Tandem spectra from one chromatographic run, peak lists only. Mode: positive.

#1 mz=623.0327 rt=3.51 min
strong (>30%): 477.990 540.007 558.018 623.031
medium (5-30%): 289.944 290.929 291.939 331.953 333.949 351.962 393.970 395.966 413.976 415.972 455.988 457.984 475.993 541.007
weak (<5%): 269.934 309.950 311.947 352.945 353.957

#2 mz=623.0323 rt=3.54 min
strong (>30%): 477.989 540.007 558.017 623.031
medium (5-30%): 269.937 289.943 331.951 351.961 353.956 393.969 413.971 415.970 455.988 457.984 475.994 478.989 541.008
weak (<5%): 287.944 290.927 291.939 329.957 352.945 373.964 391.973 395.964

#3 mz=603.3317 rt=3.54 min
strong (>30%): 201.121 229.119 300.154
medium (5-30%): 120.078 143.114 159.110 187.107 202.128 205.118 230.116
weak (<5%): 171.111 301.140 301.165 304.191 399.220

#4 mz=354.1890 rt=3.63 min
strong (>30%): 136.075 207.112 319.153 347.148
medium (5-30%): 115.081 119.045 130.088 136.038 137.079 156.076 184.111 187.111 197.108 197.125 198.122 199.986 212.100 226.083 226.123 230.109 248.138 248.164 265.125 284.131 301.135 302.148 320.159 327.173 329.138 337.143 348.154
weak (<5%): 129.099 181.979 213.080 253.139 301.093

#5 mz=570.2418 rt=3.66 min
strong (>30%): 552.224 567.345 568.346
medium (5-30%): 120.080 155.080 162.120 187.114 199.107 199.983 207.113 209.093 211.154 212.101 215.081 215.139 236.103 245.117 255.088 436.142 442.330 500.222 516.130 516.169 518.224 534.204 535.202 536.225 545.243 550.213 551.190 551.218 553.236 554.197 554.243 568.184 568.241

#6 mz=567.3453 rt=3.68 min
strong (>30%): 550.207 567.348
medium (5-30%): 126.023 129.101 153.059 155.066 156.069 171.115 175.120 183.146 207.114 208.058 213.149 215.141 245.107 247.121 253.079 282.083 300.175 302.044 320.177 337.164 340.175 424.316 443.096 454.256 500.186 506.239 518.192 524.229 530.209 548.322 551.214 552.224 564.276 565.296

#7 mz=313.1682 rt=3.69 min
strong (>30%): 110.070 156.076 175.118 181.099 195.150 217.118 239.108 310.152
medium (5-30%): 108.057 110.051 114.067 120.082 126.090 129.077 129.102 129.138 136.073 147.115 157.077 157.135 167.092 172.139 195.088 199.105 204.107 209.102 211.123 216.064 240.116 244.170 249.098 255.145 269.152 272.172 301.141 311.167

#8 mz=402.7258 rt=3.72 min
strong (>30%): 129.102 159.076 171.113 175.118 181.097 185.163 226.121 244.130 274.184 288.202 357.221
medium (5-30%): 127.048 131.082 143.118 153.100 158.093 159.103 172.071 184.109 185.132 195.071 199.147 201.123 213.160 245.095 248.159 257.159 261.089 268.132 275.193 285.157 331.215 340.193 345.138 357.178 385.218

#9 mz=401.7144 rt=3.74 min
strong (>30%): 136.076 143.115 171.112 175.118 181.097 274.185
medium (5-30%): 129.102 153.103 155.121 156.080 158.091 159.074 159.097 183.109 185.163 195.071 207.114 212.106 213.159 224.100 226.118 245.096 257.126 257.157 261.085 268.126 269.127 272.167 285.159 288.202 330.197 331.208 340.198 352.164 357.183 357.224

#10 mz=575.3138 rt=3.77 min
strong (>30%): 575.314
medium (5-30%): 337.248 450.300 451.304 462.268
weak (<5%): 126.023 129.102 156.073 173.131 185.158 197.127 201.127 208.065 209.133 211.146 213.162 223.144 225.162 227.145 229.160 233.137 234.146 241.192 244.133 244.172 319.239 338.250 342.163 449.329 450.188 450.234 452.301 463.269 464.277 554.240 572.267

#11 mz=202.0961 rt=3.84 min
strong (>30%): 117.058 130.066 132.079 202.097
medium (5-30%): 103.053 105.068 106.059 111.087 115.051 120.079 131.069 131.879 133.086 141.107 146.051 157.079 158.074 159.071 170.077 174.102 175.106 187.074 189.081
weak (<5%): 100.074 109.066 110.077 118.058 119.061 140.042 142.047 155.039 171.025

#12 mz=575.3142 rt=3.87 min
strong (>30%): 575.315
medium (5-30%): 126.020 450.300 451.298
weak (<5%): 120.078 121.030 129.100 147.124 159.121 161.130 173.130 199.132 201.113 213.153 234.142 244.137 317.225 335.232 337.245 353.236 366.157 449.321 452.288 460.255 462.263 463.264 522.216 523.252 536.234 540.214 540.255 552.232 554.244 572.247 573.253 573.297

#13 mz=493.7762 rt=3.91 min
strong (>30%): 126.020 157.134 208.066 335.234 351.229 353.247 369.241 371.253 460.250 478.256 491.294
medium (5-30%): 145.100 159.115 175.114 175.143 183.114 185.130 187.147 189.127 197.132 199.150 211.145 223.149 227.141 253.154 307.243 317.224 333.212 336.240 337.251 352.234 354.252 370.244 461.254 476.251 479.262

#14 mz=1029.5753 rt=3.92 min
strong (>30%): 462.267 478.261 480.277 496.272 498.284
medium (5-30%): 126.020 337.252 355.263 460.249 463.268 464.280 465.284 479.265 481.281 482.280 497.276 499.292 514.283 515.286 516.296
weak (<5%): 335.235 353.245 492.278 536.263 538.278

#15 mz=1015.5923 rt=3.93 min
strong (>30%): 462.266 464.281 465.284 480.276 496.271
medium (5-30%): 126.020 337.250 460.249 463.269 466.281 478.262 479.263 481.281 482.288 497.275 498.285 499.291 514.281 516.295
weak (<5%): 208.064 339.265 355.262 500.295 515.288 522.286

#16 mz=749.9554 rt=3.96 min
strong (>30%): 464.281
medium (5-30%): 337.252 450.265 451.268 462.267 463.270 465.285 466.281 480.279 482.290
weak (<5%): 339.268 468.279 498.282

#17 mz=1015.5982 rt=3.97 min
strong (>30%): 462.266 480.276
medium (5-30%): 337.251 463.269 464.275 481.279 498.286 499.290 516.298
weak (<5%): 482.280

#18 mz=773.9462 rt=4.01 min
strong (>30%): 480.276
medium (5-30%): 337.251 462.265 463.269 481.279 482.278 498.286 499.291 516.298

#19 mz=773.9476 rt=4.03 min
strong (>30%): 480.276
medium (5-30%): 462.266 481.279 482.279 498.288
weak (<5%): 463.268 516.298

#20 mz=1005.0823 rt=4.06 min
strong (>30%): 480.276 481.279 498.288
medium (5-30%): 462.267 463.270 464.279 465.283 482.284 499.290 500.291 515.315 516.301 520.271 521.272 995.573 996.575 997.577
weak (<5%): 483.285 998.574

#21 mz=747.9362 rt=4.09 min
strong (>30%): 464.281
medium (5-30%): 465.284 466.281 482.291
weak (<5%): 339.267

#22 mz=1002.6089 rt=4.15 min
strong (>30%): 464.281 465.285
medium (5-30%): 466.283 482.292 483.294
weak (<5%): 500.303

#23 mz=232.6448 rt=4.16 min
strong (>30%): 126.021
medium (5-30%): 105.070 107.085 108.010 109.096 119.084 127.019 128.020 131.087 133.098 135.114 145.100 147.115 159.113 161.131 173.130 175.149 185.132 187.148 199.144 201.162 215.181
weak (<5%): 117.072 162.132 189.154 202.169 213.162

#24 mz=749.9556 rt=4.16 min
strong (>30%): 464.281 465.283
medium (5-30%): 466.281 482.293

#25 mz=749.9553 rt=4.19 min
strong (>30%): 464.281 465.284
medium (5-30%): 466.283 482.292
weak (<5%): 483.296

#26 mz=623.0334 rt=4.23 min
strong (>30%): 477.989 540.006 558.018 623.032
medium (5-30%): 287.945 289.943 329.958 331.952 351.959 353.958 393.970 413.977 415.971 455.986 457.986 475.994 478.982 541.010
weak (<5%): 125.989 245.941 269.936 290.925 291.937

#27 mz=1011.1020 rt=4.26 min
strong (>30%): 464.281 482.292 522.285
medium (5-30%): 465.286 466.286 480.277 483.297 500.305 501.307 504.279 523.289 524.283 999.614 1000.610

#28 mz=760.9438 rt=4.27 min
strong (>30%): 464.282 465.285 522.282
medium (5-30%): 466.280 482.293 483.299 486.268 487.267 504.273 505.283 523.292 524.290
weak (<5%): 500.302

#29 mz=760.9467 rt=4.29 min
strong (>30%): 464.282 522.286
medium (5-30%): 465.284 466.281 482.289 486.263 487.266 504.275 505.278 523.290 524.285

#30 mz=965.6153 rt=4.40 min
strong (>30%): 464.281 465.285
medium (5-30%): 412.283 430.293 431.300 448.304 466.283 482.293
weak (<5%): 339.267

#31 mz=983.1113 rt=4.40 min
strong (>30%): 464.281 465.288 482.291
medium (5-30%): 430.294 448.304 466.284 483.297 500.300 501.302

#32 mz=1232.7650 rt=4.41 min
strong (>30%): 464.281 465.286 482.294 500.301 999.607
medium (5-30%): 430.278 430.305 448.311 466.303 483.292 484.285 501.302 502.310 965.618 966.625 1000.605 1001.612
weak (<5%): 967.631 981.592

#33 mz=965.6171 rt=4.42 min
strong (>30%): 464.282
medium (5-30%): 339.264 412.285 430.297 431.293 465.288 466.283 482.293

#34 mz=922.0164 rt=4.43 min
strong (>30%): 922.010
medium (5-30%): 464.285
weak (<5%): 339.277 464.133 465.282 466.273 468.252 482.281 491.749 526.257 565.968 677.983 789.982 790.974

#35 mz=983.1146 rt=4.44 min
strong (>30%): 464.280 465.280 482.296
medium (5-30%): 430.295 448.305 466.282 483.298 484.305 500.304 501.301 522.274
weak (<5%): 480.259

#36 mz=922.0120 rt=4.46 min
strong (>30%): 922.015
medium (5-30%): 464.282 790.016
weak (<5%): 120.079 129.103 159.058 245.174 249.103 295.212 353.224 421.342 465.272 466.283 482.290 500.297 527.159 663.295 677.975

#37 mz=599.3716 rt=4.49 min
strong (>30%): 100.073 464.280 465.284
medium (5-30%): 101.079 116.071 135.115 149.134 159.117 161.122 175.153 177.132 184.074 187.148 189.124 189.168 201.163 208.063 215.149 215.178 229.157 243.214 248.100 262.115 302.135 314.140 321.259 339.262 340.252 340.277 354.163 356.186 382.188 464.183 466.290 579.336 597.373

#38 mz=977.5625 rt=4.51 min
strong (>30%): 464.281 478.263 479.265
medium (5-30%): 335.235 353.244 465.284 466.285 480.264 482.294
weak (<5%): 126.019 460.252

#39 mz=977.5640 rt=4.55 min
strong (>30%): 464.283 465.289 478.260 479.265
medium (5-30%): 335.239 353.239 460.246 466.281 480.264 482.293
weak (<5%): 339.263

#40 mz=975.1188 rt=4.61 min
strong (>30%): 464.281 465.286 482.292
medium (5-30%): 466.286 478.262 483.297 500.303 522.289
weak (<5%): 479.262

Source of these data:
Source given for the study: animalia
Mass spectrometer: maXis
Preparation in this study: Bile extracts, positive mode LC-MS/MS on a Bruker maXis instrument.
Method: positive mode LC-MS/MS, maXis
Material: bile
Title: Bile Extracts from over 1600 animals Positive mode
